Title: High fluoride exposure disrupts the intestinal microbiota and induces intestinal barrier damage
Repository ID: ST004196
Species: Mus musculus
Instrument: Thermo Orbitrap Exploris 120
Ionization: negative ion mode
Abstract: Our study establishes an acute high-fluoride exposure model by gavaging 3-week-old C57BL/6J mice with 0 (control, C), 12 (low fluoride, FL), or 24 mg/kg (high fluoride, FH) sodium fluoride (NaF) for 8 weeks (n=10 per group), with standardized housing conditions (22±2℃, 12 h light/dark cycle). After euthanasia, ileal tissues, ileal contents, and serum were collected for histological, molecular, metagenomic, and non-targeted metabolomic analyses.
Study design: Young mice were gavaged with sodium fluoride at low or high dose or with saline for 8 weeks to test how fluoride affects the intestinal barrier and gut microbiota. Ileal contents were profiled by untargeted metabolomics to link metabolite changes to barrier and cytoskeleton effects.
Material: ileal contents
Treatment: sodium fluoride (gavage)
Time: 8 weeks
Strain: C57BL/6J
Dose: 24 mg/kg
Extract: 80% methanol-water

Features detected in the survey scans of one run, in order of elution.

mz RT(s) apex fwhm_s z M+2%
891.6942 409 6.5e5 8 - -
409.2352 409 6.1e5 3 - -
417.2129 409 5.7e5 1 - -
477.3028 409 5.2e5 3 - -
144.0412 409 4.9e5 4 - -
592.4650 409 4.7e5 3 - -
419.2558 409 4.6e5 2 - -
514.2833 409 2.2e6 6 - -
165.0189 409 2.0e6 5 - -
411.3832 409 1.2e6 3 1 -
321.2193 409 9.0e5 5 - -
130.9287 409 6.3e5 8 - -
470.1967 409 5.3e5 4 - -
479.2778 409 5.1e5 3 - -
83.9310 409 4.9e5 7 - -
759.5449 409 4.5e5 5 - -
264.9440 409 4.4e5 5 - -
642.5302 409 4.3e5 3 - -
450.3003 409 4.2e5 3 - -
582.5090 409 3.5e6 6 - -
128.9282 409 1.6e6 9 - -
473.2818 409 1.3e6 7 1 -
187.0468 409 1.3e6 4 - -
84.9385 409 6.9e5 7 - -
847.6690 409 5.9e5 7 1 -
737.5216 409 5.4e5 7 - -
654.5663 409 5.1e5 3 - -
557.2972 409 4.6e5 5 - -
530.3165 410 1.4e6 3 - -
440.0733 410 1.3e6 4 - -
395.3154 410 7.4e5 2 - -
610.2774 410 7.4e5 3 - -
386.1919 410 6.1e5 4 - -
487.3253 410 4.5e5 2 - -
876.6771 410 4.2e5 5 - -
459.2776 410 4.2e5 4 - -
469.2613 410 1.6e6 6 - -
758.5401 410 1.0e6 5 - -
382.1972 410 9.9e5 4 - -
619.2039 410 6.2e5 1 - -
146.9215 410 3.9e6 9 - -
528.3193 410 3.1e6 6 - -
455.2093 410 2.0e6 2 1 -
113.9260 410 1.8e6 9 - -
144.9163 410 1.0e6 7 - -
527.2284 410 4.6e5 6 - -
100.9408 410 4.5e5 4 - -
391.2610 411 2.1e6 2 1 36
552.2410 411 1.7e6 2 1 19
724.4582 411 1.1e6 2 1 -
215.0323 411 5.9e5 4 - -
620.4803 411 2.1e6 3 1 31
590.4915 411 2.1e6 3 1 -
100.9299 411 1.3e6 3 - -
650.4986 411 1.1e6 3 1 -
144.9169 411 8.9e5 4 - -
716.5951 411 4.8e5 3 1 -
425.2355 411 4.7e5 4 - -
572.4804 411 1.9e6 4 1 27
365.2454 411 1.6e6 2 1 35
427.1994 411 1.5e6 3 1 -
702.4392 411 1.4e6 4 - -
654.4391 411 1.2e6 5 - -
640.4698 411 1.1e6 3 1 37
144.9308 411 8.8e5 4 - -
405.3131 411 6.3e5 2 - -
598.4967 412 1.4e6 3 1 28
541.4460 412 1.3e6 3 1 -
100.9294 412 1.3e6 8 - -
672.4498 412 1.3e6 4 1 -
592.4896 412 7.3e5 3 - -
470.2636 412 7.1e5 6 - -
722.4296 412 4.7e5 3 1 -
529.1192 412 2.5e6 3 1 17
297.2427 412 1.1e6 3 1 -
680.4552 412 9.6e5 4 1 -
718.6110 412 4.6e5 3 1 -
100.9606 412 4.4e5 3 - -
655.4420 412 7.5e5 4 - -
412.2882 413 1.1e6 2 - -
512.2133 413 7.3e5 2 1 -
354.2997 413 5.6e5 2 - -
132.8999 413 1.7e6 14 - -
132.8675 413 9.3e5 8 - -
102.9376 413 9.0e5 4 - -
593.4051 413 5.7e5 3 1 -
341.1413 413 5.7e5 3 - -
492.1069 413 4.7e5 4 - -
313.2740 413 4.2e5 2 - -
135.8945 413 3.8e6 40 1 33
490.1102 413 5.1e5 4 - -
197.8075 415 3.8e6 11 - -
199.8045 415 1.9e6 11 - -
94.8093 415 5.2e5 2 - -
195.8104 415 2.6e6 12 - -
433.1529 415 1.9e6 3 1 9
799.5390 415 6.0e5 3 1 38
423.2588 415 6.0e5 3 - -
373.1971 415 6.0e5 2 - -
396.2236 415 8.2e5 3 1 -
